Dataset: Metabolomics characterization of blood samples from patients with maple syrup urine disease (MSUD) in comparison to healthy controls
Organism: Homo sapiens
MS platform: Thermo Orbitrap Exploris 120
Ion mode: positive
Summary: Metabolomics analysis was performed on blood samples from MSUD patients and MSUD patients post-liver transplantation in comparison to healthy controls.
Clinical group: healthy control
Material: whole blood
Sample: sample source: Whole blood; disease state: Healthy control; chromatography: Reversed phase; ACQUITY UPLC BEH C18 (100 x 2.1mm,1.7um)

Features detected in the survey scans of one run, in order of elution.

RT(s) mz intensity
219 174.957 1.4e5
219 119.014 1.6e6
219 130.522 1.2e6
219 195.993 1.1e6
219 110.542 1.0e6
219 104.031 9.5e5
219 181.988 9.0e5
219 70.013 8.7e5
219 117.960 7.0e5
219 108.518 6.7e5
219 139.018 5.8e5
219 779.884 5.0e5
219 779.246 4.2e5
219 131.974 3.8e5
219 857.872 3.5e5
219 255.944 3.2e5
219 68.994 2.9e5
219 857.070 2.9e5
219 108.023 2.9e5
219 904.851 2.3e5
219 131.055 2.3e5
219 103.032 2.2e5
219 171.006 2.0e5
219 84.960 1.8e5
219 119.514 1.5e5
220 89.008 1.2e6
220 79.018 5.3e5
220 181.996 1.9e5
220 131.022 1.8e5
220 153.993 4.8e5
220 112.967 4.6e5
220 192.976 1.4e5
220 190.979 2.2e5
220 288.004 1.6e5
220 266.938 2.7e5
220 115.016 2.2e5
220 952.187 2.0e5
221 177.087 1.9e5
221 167.999 1.1e6
221 116.524 7.9e5
221 126.972 7.0e5
221 137.038 2.1e5
221 149.988 2.4e5
221 176.010 1.4e5
221 132.004 1.4e5
221 125.530 3.0e5
221 173.030 2.9e5
221 904.929 1.6e5
222 715.228 1.6e5
222 138.480 1.7e5
223 307.083 2.7e5
223 105.016 2.0e5
223 349.054 1.8e5
223 715.061 4.3e5
223 99.014 2.8e5
223 933.061 1.5e5
223 175.012 3.5e5
224 90.008 1.3e5
224 858.072 1.4e5
224 933.117 1.3e5
225 158.003 7.0e5
225 349.018 2.0e5
225 881.279 1.4e5
226 857.471 8.7e5
226 342.015 2.6e5
226 172.956 1.8e5
226 199.029 1.3e5
226 953.079 2.8e5
227 176.013 1.7e5
227 347.013 5.5e5
227 714.392 3.6e5
227 715.144 2.1e5
227 715.228 2.0e5
227 952.634 7.4e5
227 714.476 5.4e5
227 99.014 1.9e5
227 184.003 1.4e5
227 381.986 1.4e5
227 302.020 2.2e5
227 201.976 1.5e5
228 779.884 5.4e5
228 952.411 5.4e5
228 185.983 2.6e5
228 714.643 1.1e6
228 857.371 8.7e5
228 112.021 2.0e5
228 344.014 3.4e5
228 659.594 3.3e5
229 714.727 1.1e6
229 714.810 1.1e6
229 779.428 9.9e5
229 857.270 8.0e5
229 659.825 6.8e5
229 659.671 4.9e5
229 659.517 1.8e5
229 779.701 1.1e6
229 779.337 7.2e5
229 157.989 4.5e5
229 91.006 2.9e5
229 660.211 1.5e5
